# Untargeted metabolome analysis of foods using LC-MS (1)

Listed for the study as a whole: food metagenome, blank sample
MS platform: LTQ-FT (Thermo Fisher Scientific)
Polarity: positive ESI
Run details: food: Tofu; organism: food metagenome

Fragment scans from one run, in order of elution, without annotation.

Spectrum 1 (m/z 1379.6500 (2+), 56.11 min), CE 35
1246.6522; 3 / 1831.5890; 14 / 1887.1329; 5 / 1928.1624; 14 / 1933.1254; 21 / 1934.3293; 9 / 1943.1625; 6 / 1947.4348; 3 / 1950.1857; 19 / 1952.7438; 9 / 1954.0231; 27 / 1958.1292; 9 / 1959.6536; 3 / 1960.6058; 100 / 1962.9994; 16 / 1971.4142; 14 / 1979.7733; 3 / 1983.2782; 3 / 1989.6156; 3 / 1998.1951; 27 / 1999.4696; 5

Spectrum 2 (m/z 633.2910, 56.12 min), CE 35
460.3629; 5 / 510.2418; 17 / 601.2608; 100

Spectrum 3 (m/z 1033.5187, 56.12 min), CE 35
779.1342; 77 / 825.2814; 30 / 1017.3521; 100

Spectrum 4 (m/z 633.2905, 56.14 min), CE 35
460.2385; 5 / 478.1805; 3 / 510.2184; 17 / 601.2701; 100

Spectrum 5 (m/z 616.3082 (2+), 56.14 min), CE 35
264.3366; 27 / 275.1530; 14 / 351.2980; 16 / 365.1914; 16 / 409.3235; 12 / 421.2988; 43 / 422.9519; 12 / 439.4139; 41 / 440.3181; 27 / 453.0828; 50 / 453.9963; 23 / 462.0159; 87 / 469.1486; 31 / 487.2810; 66 / 535.0970; 24 / 543.0002; 33 / 573.3520; 15 / 597.4725; 67 / 598.3953; 100 / 742.9702; 13 / 747.2996; 19 / 922.7817; 12

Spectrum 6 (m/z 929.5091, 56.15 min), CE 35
381.3754; 39 / 441.5024; 25 / 472.1454; 50 / 498.2822; 10 / 572.9114; 11 / 581.3647; 19 / 584.1696; 19 / 590.8408; 24 / 605.6596; 34 / 663.3738; 21 / 749.9464; 87 / 797.4210; 76 / 885.4427; 100

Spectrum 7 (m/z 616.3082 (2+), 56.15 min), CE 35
275.1769; 4 / 284.0707; 11 / 304.7490; 5 / 365.0671; 9 / 366.1471; 7 / 372.0911; 27 / 380.8735; 9 / 446.9305; 9 / 453.0366; 28 / 454.0999; 28 / 462.0235; 100 / 487.2529; 13 / 535.1436; 70 / 536.8541; 4 / 543.0482; 70 / 549.0953; 4 / 584.5062; 5 / 585.1585; 13 / 598.3946; 22 / 747.1503; 23 / 923.1833; 81 / 924.7847; 5

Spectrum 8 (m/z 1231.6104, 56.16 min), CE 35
372.1867; 18 / 428.5721; 52 / 923.7969; 81 / 1187.6940; 100

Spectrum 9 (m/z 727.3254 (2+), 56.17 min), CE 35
420.7262; 60 / 474.9264; 59 / 516.5761; 100 / 564.7624; 38 / 581.3124; 58 / 608.9699; 50 / 638.3478; 84 / 645.8736; 57 / 682.4030; 32 / 709.4440; 80 / 829.3572; 31 / 869.6057; 38 / 935.2639; 36 / 945.4167; 30 / 958.9402; 58 / 976.9432; 37 / 991.4374; 90 / 1013.3604; 53 / 1030.2207; 51 / 1031.4036; 85 / 1146.7429; 57 / 1198.9854; 29

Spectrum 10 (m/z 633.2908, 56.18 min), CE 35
460.2672; 6 / 510.2330; 19 / 601.2786; 100

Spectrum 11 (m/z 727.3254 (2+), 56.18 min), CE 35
270.5214; 20 / 437.5148; 17 / 463.0859; 22 / 468.1365; 35 / 473.4847; 28 / 550.6042; 16 / 555.1390; 22 / 559.2112; 12 / 613.1451; 14 / 648.7452; 34 / 666.5482; 12 / 667.3066; 15 / 711.7241; 47 / 829.1093; 51 / 935.1975; 19 / 953.1287; 39 / 973.1206; 18 / 990.7831; 73 / 1122.7291; 46 / 1128.9647; 100 / 1129.6827; 17 / 1364.8955; 21

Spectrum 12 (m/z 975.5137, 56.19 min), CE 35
365.1996; 25 / 381.3772; 9 / 421.3188; 16 / 426.3187; 8 / 439.4607; 31 / 457.2640; 84 / 487.7706; 9 / 569.4514; 18 / 597.4697; 45 / 615.2498; 100 / 631.9739; 9 / 633.4048; 17 / 648.3524; 17 / 649.6584; 22 / 650.8403; 28 / 811.6495; 7 / 813.4846; 56 / 828.3076; 8 / 915.5444; 31 / 931.6897; 12 / 956.4045; 29 / 959.6114; 44

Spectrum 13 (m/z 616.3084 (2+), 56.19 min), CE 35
263.2557; 13 / 289.2819; 13 / 295.1212; 23 / 363.0788; 26 / 366.0662; 16 / 372.2809; 21 / 405.1110; 15 / 421.5594; 11 / 423.6409; 12 / 436.2126; 28 / 462.0322; 74 / 487.2546; 68 / 535.2266; 89 / 542.8707; 25 / 572.3891; 12 / 579.3422; 39 / 580.6051; 15 / 597.3510; 100 / 598.3588; 58 / 747.5341; 18 / 923.2241; 70 / 1150.2712; 15

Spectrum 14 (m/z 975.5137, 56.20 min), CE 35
365.2193; 14 / 403.4108; 18 / 421.5047; 28 / 439.2441; 66 / 457.1673; 63 / 474.3127; 6 / 485.1880; 11 / 500.9321; 9 / 579.1174; 37 / 597.4724; 11 / 614.7427; 57 / 615.4692; 44 / 632.2895; 8 / 633.1972; 100 / 636.8350; 30 / 648.2686; 21 / 650.9957; 18 / 726.4979; 11 / 813.0968; 30 / 915.7090; 11 / 943.0357; 17 / 947.8433; 21

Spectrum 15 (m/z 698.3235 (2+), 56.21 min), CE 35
358.5886; 22 / 415.3900; 10 / 450.2897; 27 / 452.1122; 10 / 455.3034; 9 / 513.0573; 40 / 522.4695; 6 / 540.1011; 28 / 573.9946; 77 / 611.2434; 15 / 630.5632; 13 / 644.0420; 30 / 666.2606; 70 / 671.4473; 11 / 679.4627; 61 / 680.3939; 100 / 681.0294; 47 / 975.5534; 12 / 1052.2822; 57 / 1053.7242; 52 / 1262.3994; 25

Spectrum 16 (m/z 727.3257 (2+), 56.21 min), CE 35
439.1074; 29 / 446.7225; 33 / 449.2572; 27 / 510.2001; 18 / 636.3233; 21 / 638.2932; 37 / 645.3341; 100 / 696.2068; 25 / 708.5485; 30 / 801.0110; 31 / 868.9417; 25 / 869.8395; 21 / 953.3738; 23 / 991.0483; 19 / 993.0407; 17 / 995.2949; 22 / 1012.3212; 29 / 1013.7537; 18 / 1032.4768; 25 / 1123.1787; 35 / 1126.9211; 23 / 1289.6615; 24

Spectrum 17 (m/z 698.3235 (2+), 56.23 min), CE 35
256.1333; 28 / 330.9752; 100 / 387.5153; 26 / 489.0699; 34 / 669.6649; 68 / 680.8213; 19 / 813.6249; 62 / 939.4249; 25 / 975.4318; 57 / 1137.9927; 40

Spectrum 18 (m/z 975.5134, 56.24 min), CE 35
320.9415; 4 / 381.3621; 4 / 421.4703; 17 / 425.4866; 3 / 438.4396; 6 / 439.4661; 33 / 441.2745; 11 / 457.3851; 36 / 579.4226; 6 / 597.3028; 24 / 609.4196; 4 / 613.8818; 5 / 615.2261; 100 / 615.8941; 12 / 633.0546; 43 / 776.2843; 11 / 795.0079; 12 / 813.2769; 13 / 957.0932; 10

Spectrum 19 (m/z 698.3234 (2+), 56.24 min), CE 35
330.1827; 21 / 371.2213; 17 / 396.1503; 100 / 458.6305; 7 / 534.2818; 24 / 556.3837; 17 / 566.8209; 14 / 617.1405; 14 / 663.0482; 31 / 665.5668; 14 / 666.4701; 15 / 680.2031; 18 / 683.0614; 18 / 785.2454; 27 / 894.7156; 40 / 899.0962; 22 / 913.2538; 16 / 943.0408; 27 / 1183.1670; 30

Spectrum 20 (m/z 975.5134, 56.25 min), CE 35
298.3199; 9 / 318.8331; 9 / 379.9253; 34 / 421.4379; 17 / 422.3315; 39 / 439.9194; 53 / 457.4484; 100 / 458.2257; 46 / 597.4937; 29 / 598.4725; 67 / 616.1282; 91 / 616.7578; 16 / 632.4749; 30 / 633.1145; 7 / 634.1923; 34 / 650.3052; 25 / 651.7219; 9 / 813.3801; 63 / 814.3376; 12 / 833.0893; 16 / 913.7283; 8 / 958.5472; 42

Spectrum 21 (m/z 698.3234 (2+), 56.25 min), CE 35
285.1130; 14 / 450.7719; 55 / 519.6085; 12 / 522.5555; 31 / 574.4821; 19 / 576.2090; 15 / 581.9351; 32 / 613.3393; 19 / 643.6251; 23 / 649.2861; 13 / 654.7230; 15 / 662.5577; 33 / 666.4115; 22 / 667.2362; 18 / 680.4482; 25 / 681.2048; 28 / 813.6189; 21 / 974.8472; 100 / 1070.9463; 23 / 1107.1947; 13 / 1192.7864; 20 / 1370.9098; 29

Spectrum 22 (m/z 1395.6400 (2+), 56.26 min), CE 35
1760.4879; 11 / 1823.5160; 13 / 1856.1799; 9 / 1874.3348; 23 / 1905.8488; 12 / 1914.5808; 10 / 1933.3063; 10 / 1941.8440; 65 / 1946.1555; 14 / 1955.2880; 10 / 1963.0242; 14 / 1963.9379; 8 / 1970.0018; 95 / 1974.9988; 8 / 1976.8370; 97 / 1981.3287; 45 / 1985.5787; 16 / 1989.0476; 100 / 1989.6901; 31 / 1991.0599; 8 / 1995.3966; 32 / 1997.3876; 51

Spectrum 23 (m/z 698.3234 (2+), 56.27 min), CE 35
414.2286; 18 / 426.4803; 51 / 450.3748; 8 / 525.2927; 24 / 574.5926; 19 / 582.1827; 12 / 583.9621; 25 / 600.7651; 15 / 662.4046; 100 / 666.2711; 40 / 680.5444; 67 / 747.7442; 28 / 1009.5479; 28

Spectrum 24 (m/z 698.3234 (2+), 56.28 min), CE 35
210.4839; 8 / 324.8671; 10 / 495.8635; 5 / 522.2642; 21 / 527.2239; 23 / 537.3025; 33 / 540.3250; 35 / 558.3730; 14 / 573.4284; 29 / 616.4332; 17 / 655.4256; 6 / 662.3845; 37 / 680.5264; 24 / 732.0233; 9 / 734.0035; 41 / 813.0153; 20 / 924.5778; 8 / 957.6458; 11 / 975.2514; 100 / 1107.1057; 45

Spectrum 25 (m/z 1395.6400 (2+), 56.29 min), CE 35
1817.4208; 4 / 1820.0081; 5 / 1902.2264; 6 / 1903.8547; 22 / 1928.3776; 50 / 1931.7493; 10 / 1934.3861; 14 / 1945.4323; 4 / 1947.1843; 39 / 1954.0607; 14 / 1959.1730; 42 / 1964.8000; 9 / 1970.8063; 10 / 1977.1492; 9 / 1978.0111; 92 / 1978.8431; 34 / 1981.0253; 18 / 1986.5148; 37 / 1987.6791; 9 / 1995.1560; 100 / 1997.4589; 12 / 1998.8304; 72

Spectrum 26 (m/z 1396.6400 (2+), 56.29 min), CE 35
1842.1516; 7 / 1877.8534; 10 / 1913.0173; 21 / 1915.2289; 8 / 1922.0050; 11 / 1925.4398; 14 / 1949.6888; 7 / 1953.2478; 6 / 1958.7244; 29 / 1966.4445; 14 / 1968.8406; 17 / 1970.4240; 8 / 1975.3142; 7 / 1976.3538; 18 / 1978.6698; 93 / 1980.6624; 20 / 1987.8348; 100 / 1989.7771; 24 / 1994.2307; 24 / 1996.0062; 8 / 1997.8153; 7 / 1998.8649; 13

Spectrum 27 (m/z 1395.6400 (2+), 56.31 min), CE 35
1835.6552; 7 / 1862.6448; 6 / 1883.1920; 6 / 1906.0294; 9 / 1911.6205; 15 / 1923.8287; 7 / 1943.8749; 8 / 1950.6178; 5 / 1951.9949; 55 / 1964.7594; 27 / 1966.7955; 11 / 1973.8385; 28 / 1975.0680; 4 / 1975.9646; 17 / 1978.1002; 4 / 1980.0302; 6 / 1985.0775; 7 / 1988.2894; 9 / 1990.3627; 100 / 1992.3010; 17 / 1993.4154; 42 / 1996.9456; 23

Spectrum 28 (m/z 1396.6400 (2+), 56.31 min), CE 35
1820.4680; 7 / 1871.1957; 8 / 1894.7623; 18 / 1910.6497; 7 / 1914.3336; 6 / 1917.6456; 7 / 1928.1589; 8 / 1931.1171; 6 / 1934.0980; 72 / 1940.2836; 6 / 1941.1711; 11 / 1943.6056; 24 / 1944.5154; 11 / 1945.9481; 51 / 1948.9315; 100 / 1965.1354; 12 / 1973.0901; 56 / 1977.9196; 46 / 1978.5516; 17 / 1983.7037; 10 / 1996.1559; 8 / 1999.1252; 8

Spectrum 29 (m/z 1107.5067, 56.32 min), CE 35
401.0076; 7 / 560.2645; 4 / 570.2230; 8 / 587.0823; 7 / 605.3270; 8 / 637.4541; 5 / 689.2109; 10 / 718.1917; 6 / 736.5385; 6 / 772.2902; 5 / 790.4031; 7 / 880.5566; 5 / 913.2079; 8 / 930.2531; 23 / 932.1768; 10 / 932.7793; 7 / 944.5284; 5 / 948.5134; 8 / 958.3282; 98 / 976.1312; 21 / 1079.6638; 9 / 1089.3813; 100

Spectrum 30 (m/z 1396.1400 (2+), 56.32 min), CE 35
1853.4178; 17 / 1868.0779; 14 / 1898.4050; 6 / 1902.6930; 8 / 1911.5824; 28 / 1927.8253; 14 / 1933.3707; 8 / 1934.0554; 7 / 1944.2030; 8 / 1950.0292; 12 / 1955.4137; 18 / 1964.7590; 64 / 1965.6630; 7 / 1970.7638; 7 / 1973.0756; 12 / 1977.8290; 55 / 1984.5988; 13 / 1985.5165; 100 / 1988.5428; 31 / 1993.5184; 27 / 1996.3217; 28 / 1998.4398; 10

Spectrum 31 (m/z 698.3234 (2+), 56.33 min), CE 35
326.2463; 29 / 346.2047; 29 / 380.4374; 26 / 523.7881; 16 / 533.1008; 31 / 558.9239; 20 / 667.5388; 100 / 680.5950; 81 / 681.3152; 50 / 984.6223; 46 / 998.3110; 15 / 1270.3785; 29 / 1329.7539; 23

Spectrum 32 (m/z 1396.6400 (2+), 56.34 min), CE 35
1849.5974; 4 / 1891.1610; 13 / 1915.3593; 7 / 1919.8165; 10 / 1924.3021; 68 / 1931.8575; 96 / 1937.6487; 12 / 1943.9813; 4 / 1951.1454; 6 / 1952.3607; 17 / 1963.3998; 5 / 1966.0316; 4 / 1970.0930; 5 / 1971.6624; 18 / 1974.9832; 100 / 1975.8439; 4 / 1977.9221; 21 / 1980.1637; 5 / 1987.2858; 43 / 1992.4871; 4 / 1994.8079; 7 / 1999.3009; 7

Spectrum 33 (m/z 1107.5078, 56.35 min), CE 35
380.4416; 8 / 538.6760; 7 / 542.3605; 11 / 602.1775; 7 / 605.3115; 12 / 661.1848; 5 / 719.2861; 13 / 768.4401; 11 / 773.2384; 6 / 818.5865; 5 / 875.3507; 12 / 930.2878; 11 / 932.4927; 11 / 944.6813; 8 / 948.5165; 11 / 957.7842; 11 / 958.4988; 100 / 976.1462; 50 / 976.8669; 6 / 1079.5156; 7 / 1089.3853; 75 / 1090.0424; 5

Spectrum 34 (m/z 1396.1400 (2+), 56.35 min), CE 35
1845.3855; 6 / 1861.5360; 16 / 1888.9437; 5 / 1904.8718; 17 / 1908.8346; 7 / 1918.1716; 5 / 1932.9948; 4 / 1938.5399; 7 / 1948.5963; 11 / 1953.9553; 17 / 1954.8854; 5 / 1960.5613; 3 / 1969.8846; 40 / 1971.3304; 7 / 1974.5946; 3 / 1980.2410; 25 / 1981.5551; 9 / 1986.5773; 5 / 1989.5116; 7 / 1995.7350; 100

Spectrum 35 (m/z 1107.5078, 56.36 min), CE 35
586.9758; 6 / 587.5775; 6 / 588.2689; 7 / 605.0958; 9 / 606.1638; 7 / 701.3163; 6 / 719.1968; 12 / 720.2068; 6 / 736.1979; 12 / 737.3507; 7 / 819.2891; 10 / 930.3962; 8 / 931.5035; 12 / 932.5540; 8 / 933.3510; 14 / 948.3560; 8 / 958.2820; 97 / 959.3373; 63 / 976.2533; 42 / 977.3827; 21 / 1089.4110; 100 / 1090.3932; 70

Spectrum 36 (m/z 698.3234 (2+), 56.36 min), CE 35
379.3974; 28 / 421.0546; 40 / 458.1906; 40 / 593.6974; 37 / 667.2743; 67 / 680.2153; 54 / 1092.7119; 100 / 1214.7960; 66 / 1326.2145; 49

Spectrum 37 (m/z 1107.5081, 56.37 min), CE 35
570.2961; 5 / 588.0142; 6 / 701.6295; 3 / 707.3344; 4 / 719.2126; 5 / 736.3092; 4 / 818.1763; 11 / 913.0533; 5 / 930.2069; 14 / 932.3198; 6 / 948.3419; 4 / 958.2697; 94 / 959.0333; 4 / 976.4087; 16 / 1057.9176; 4 / 1071.8190; 3 / 1079.3812; 3 / 1089.3502; 100 / 1090.4932; 4

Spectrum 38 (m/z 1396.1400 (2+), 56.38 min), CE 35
1336.7040; 5 / 1778.4005; 4 / 1803.8029; 5 / 1852.7010; 38 / 1874.4232; 10 / 1910.0856; 5 / 1912.7369; 4 / 1927.6814; 5 / 1928.7333; 58 / 1938.2484; 100 / 1948.6770; 10 / 1959.1946; 17 / 1968.8488; 55 / 1976.5833; 5 / 1980.0573; 8 / 1985.4094; 11 / 1992.6140; 17 / 1993.8440; 7 / 1994.6310; 6 / 1996.4305; 6 / 1997.9076; 26 / 1998.8444; 9

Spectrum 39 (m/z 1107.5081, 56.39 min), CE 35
541.9479; 5 / 587.1011; 10 / 588.2587; 12 / 658.3816; 4 / 701.3270; 7 / 719.1228; 11 / 720.3545; 6 / 736.2828; 6 / 818.2292; 9 / 819.4578; 5 / 930.2197; 12 / 931.2362; 11 / 932.2987; 9 / 948.0583; 10 / 949.2965; 4 / 958.3314; 100 / 959.4152; 55 / 976.2842; 38 / 977.3429; 16 / 1079.9351; 4 / 1089.3733; 75 / 1090.4465; 86

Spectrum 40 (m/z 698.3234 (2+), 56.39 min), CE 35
340.8459; 55 / 355.0950; 28 / 518.3140; 69 / 546.2454; 21 / 575.6194; 23 / 616.8248; 38 / 655.3508; 100 / 681.5228; 15

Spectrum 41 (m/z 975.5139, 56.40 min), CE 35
351.2551; 10 / 381.3376; 12 / 410.3772; 8 / 421.2251; 10 / 422.3732; 29 / 439.3473; 23 / 440.2850; 56 / 457.2757; 36 / 458.4092; 42 / 570.4326; 7 / 580.3136; 9 / 598.3997; 27 / 615.1984; 24 / 616.2225; 100 / 616.8486; 12 / 633.1476; 28 / 634.1555; 33 / 637.9275; 7 / 651.8036; 12 / 814.2147; 80 / 928.7725; 8 / 943.9017; 12

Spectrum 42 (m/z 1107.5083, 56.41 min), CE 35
560.1248; 4 / 570.3983; 4 / 587.1438; 7 / 588.1742; 5 / 605.0441; 7 / 701.1403; 4 / 719.3614; 10 / 736.3381; 7 / 930.3282; 10 / 931.6193; 3 / 932.2957; 6 / 948.3859; 7 / 958.3224; 98 / 959.3256; 11 / 976.2748; 37 / 1079.3549; 3 / 1089.4219; 100 / 1090.4578; 14

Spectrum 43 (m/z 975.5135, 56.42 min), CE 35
421.3643; 13 / 439.3329; 9 / 440.4542; 31 / 457.3779; 23 / 458.4186; 32 / 474.9506; 5 / 476.2141; 3 / 580.4393; 9 / 597.4899; 7 / 598.4284; 22 / 615.2023; 29 / 616.2994; 100 / 616.9876; 3 / 633.0562; 17 / 634.0347; 39 / 651.0985; 4 / 652.0966; 7 / 812.9154; 9 / 814.1179; 53 / 815.2770; 4 / 949.4885; 4 / 959.5081; 7

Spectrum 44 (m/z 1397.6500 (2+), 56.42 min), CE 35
1838.3029; 17 / 1879.5197; 13 / 1882.3925; 9 / 1911.5067; 9 / 1916.9171; 12 / 1917.5486; 10 / 1922.4452; 10 / 1926.4270; 25 / 1940.0798; 21 / 1941.3260; 12 / 1953.2639; 37 / 1969.6541; 49 / 1971.8615; 40 / 1977.5217; 26 / 1980.6478; 11 / 1986.8273; 100 / 1988.2843; 71 / 1989.5035; 9 / 1994.0198; 15 / 1997.9591; 13 / 1998.6858; 8 / 1999.5465; 24

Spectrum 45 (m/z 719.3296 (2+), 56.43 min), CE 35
458.4440; 40 / 481.6255; 16 / 494.7601; 19 / 508.8160; 37 / 557.2360; 24 / 559.1446; 20 / 560.4937; 40 / 588.3373; 35 / 621.6802; 76 / 630.6921; 30 / 634.0084; 19 / 653.1963; 26 / 663.7686; 23 / 682.4898; 19 / 687.3931; 15 / 700.8644; 53 / 702.3624; 100 / 709.7547; 20 / 865.9823; 24 / 1015.5671; 25 / 1016.5607; 30 / 1109.9542; 18

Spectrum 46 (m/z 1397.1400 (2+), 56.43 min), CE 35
1860.8878; 6 / 1861.8406; 12 / 1891.9662; 6 / 1910.1073; 29 / 1945.0544; 8 / 1947.0873; 30 / 1950.6075; 7 / 1954.4871; 7 / 1955.4647; 27 / 1958.0363; 18 / 1965.0414; 6 / 1968.1146; 14 / 1968.9401; 8 / 1973.0663; 8 / 1976.8890; 10 / 1977.8816; 100 / 1979.9757; 7 / 1984.3240; 20 / 1986.2872; 7 / 1990.0382; 7 / 1992.6818; 6 / 1998.6165; 12

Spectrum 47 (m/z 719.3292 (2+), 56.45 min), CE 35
427.2809; 28 / 442.3361; 31 / 450.8217; 32 / 459.3395; 84 / 460.0035; 100 / 468.9715; 46 / 490.2556; 42 / 491.1665; 26 / 555.8803; 31 / 558.2122; 41 / 618.0235; 35 / 621.1913; 99 / 622.2853; 50 / 628.9909; 51 / 631.5672; 42 / 635.3534; 30 / 687.1320; 43 / 926.3381; 27 / 961.1247; 30 / 995.6649; 24 / 1016.4590; 48 / 1111.0240; 46

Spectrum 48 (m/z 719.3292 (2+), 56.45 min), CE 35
417.1324; 18 / 422.2352; 53 / 459.4274; 32 / 460.3377; 50 / 467.8716; 21 / 482.0057; 15 / 504.9829; 21 / 544.5883; 17 / 570.2919; 47 / 581.4828; 37 / 588.3810; 100 / 622.5490; 51 / 631.1193; 38 / 643.8218; 24 / 659.4232; 15 / 673.4896; 22 / 675.7002; 22 / 906.5368; 40 / 917.4089; 31 / 937.6038; 16 / 1000.2761; 23 / 1015.4106; 22

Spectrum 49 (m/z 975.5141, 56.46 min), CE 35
385.3218; 15 / 439.1237; 16 / 440.4790; 60 / 441.5125; 47 / 458.3008; 100 / 489.5433; 20 / 599.5475; 16 / 615.7182; 39 / 616.5651; 58 / 617.3582; 51 / 635.1631; 35 / 651.0073; 47 / 652.4294; 28 / 739.5729; 43 / 814.2941; 44 / 815.2288; 35 / 901.5674; 97 / 915.6158; 18 / 927.3336; 33 / 933.8765; 17 / 945.7283; 29 / 959.5200; 28

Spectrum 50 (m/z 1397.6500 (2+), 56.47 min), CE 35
1898.1530; 22 / 1923.6804; 54 / 1926.7668; 6 / 1940.1915; 13 / 1941.2743; 62 / 1943.9332; 10 / 1948.0272; 12 / 1953.2161; 25 / 1960.0641; 30 / 1963.3141; 37 / 1970.3196; 38 / 1973.1150; 7 / 1978.3224; 29 / 1979.4552; 6 / 1980.3005; 19 / 1985.1716; 8 / 1986.9672; 59 / 1988.7927; 10 / 1994.3578; 32 / 1996.9354; 23 / 1998.3502; 100 / 1999.1344; 6

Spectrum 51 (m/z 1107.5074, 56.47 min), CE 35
587.3785; 3 / 588.2490; 5 / 589.1772; 4 / 606.2067; 5 / 719.0946; 6 / 720.2669; 10 / 737.3446; 6 / 819.3632; 5 / 930.9229; 4 / 933.2677; 7 / 934.4106; 3 / 949.4164; 9 / 959.1949; 100 / 960.4296; 11 / 976.6956; 7 / 977.3230; 31 / 1090.3779; 87 / 1091.6375; 14

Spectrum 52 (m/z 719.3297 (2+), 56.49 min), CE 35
390.7281; 37 / 400.2119; 33 / 421.9847; 17 / 459.0485; 23 / 459.7291; 54 / 468.4234; 27 / 508.7598; 53 / 573.5369; 38 / 581.8340; 20 / 621.9941; 100 / 628.4899; 42 / 638.4458; 25 / 653.2534; 24 / 663.7576; 32 / 673.1893; 37 / 701.4550; 48 / 702.3756; 34 / 1015.5568; 27 / 1017.4623; 21 / 1111.8057; 31 / 1256.5355; 24 / 1274.1399; 22

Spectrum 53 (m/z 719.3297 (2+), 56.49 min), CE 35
458.5925; 21 / 460.0966; 34 / 470.0248; 24 / 500.9358; 17 / 541.9681; 18 / 557.2495; 74 / 558.2989; 17 / 560.9597; 28 / 570.1774; 23 / 588.4167; 24 / 620.4224; 58 / 629.1673; 50 / 631.3630; 30 / 664.6487; 22 / 673.4915; 37 / 689.1413; 44 / 701.1954; 57 / 702.3808; 100 / 710.2756; 36 / 1006.1372; 22 / 1017.6885; 28 / 1111.6332; 24

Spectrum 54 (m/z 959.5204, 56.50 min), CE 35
454.4297; 10 / 527.4712; 13 / 543.2856; 53 / 587.2952; 16 / 667.1537; 30 / 668.1707; 45 / 672.2558; 13 / 685.5417; 16 / 689.4542; 21 / 690.4246; 19 / 773.3739; 16 / 791.3182; 17 / 806.8691; 16 / 815.5473; 9 / 818.2463; 19 / 819.4301; 21 / 853.4127; 11 / 897.5578; 20 / 914.0716; 14 / 914.6928; 23 / 931.4769; 100 / 941.2615; 7

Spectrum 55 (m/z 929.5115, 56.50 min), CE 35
599.2612; 50 / 715.1755; 66 / 799.3958; 100 / 856.8389; 18 / 857.5408; 22 / 893.1575; 68

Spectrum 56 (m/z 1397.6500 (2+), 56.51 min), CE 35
1821.9867; 17 / 1871.4293; 8 / 1895.3455; 6 / 1901.1512; 18 / 1906.3083; 24 / 1914.1603; 29 / 1916.2136; 10 / 1924.3917; 6 / 1931.3347; 23 / 1937.7761; 26 / 1939.3792; 28 / 1950.1737; 18 / 1951.2001; 33 / 1952.5422; 9 / 1958.5973; 15 / 1963.1913; 22 / 1965.3990; 11 / 1973.8308; 8 / 1979.9198; 9 / 1985.8409; 7 / 1990.1530; 100 / 1999.4442; 60

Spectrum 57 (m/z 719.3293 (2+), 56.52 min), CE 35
421.9012; 14 / 440.1973; 12 / 468.7277; 18 / 557.2941; 34 / 565.8541; 28 / 573.9045; 31 / 582.6224; 18 / 588.1883; 33 / 621.0469; 38 / 622.1158; 100 / 670.2065; 29 / 689.8063; 13 / 697.7427; 14 / 701.2040; 32 / 806.1969; 29 / 936.3538; 22 / 973.4946; 12 / 999.5191; 13 / 1015.3809; 21 / 1075.6021; 12 / 1091.0432; 28 / 1292.7472; 23

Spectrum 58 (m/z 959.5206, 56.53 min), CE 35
652.4625; 10 / 656.0643; 9 / 662.1188; 10 / 668.5655; 17 / 751.5912; 13 / 783.6343; 38 / 790.3480; 22 / 795.6862; 22 / 819.2044; 100 / 886.3701; 22 / 896.5297; 27 / 914.5176; 59 / 915.7394; 8 / 917.1106; 43 / 924.6591; 30 / 931.2712; 86 / 931.9210; 26 / 942.6336; 27

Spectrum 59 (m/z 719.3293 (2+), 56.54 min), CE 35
298.1194; 36 / 368.3071; 30 / 394.0956; 98 / 422.0665; 77 / 586.2936; 55 / 620.8598; 100 / 629.4572; 56 / 630.2873; 44 / 664.9461; 47 / 673.4065; 27 / 684.7643; 57 / 688.0599; 38 / 702.4769; 44 / 703.2564; 75 / 756.4952; 95 / 788.7305; 24 / 803.0850; 30 / 863.5264; 81 / 890.7559; 94 / 918.6187; 96 / 1000.9165; 23 / 1011.0991; 40

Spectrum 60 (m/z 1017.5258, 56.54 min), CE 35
785.5112; 100 / 831.2990; 35 / 911.4612; 84
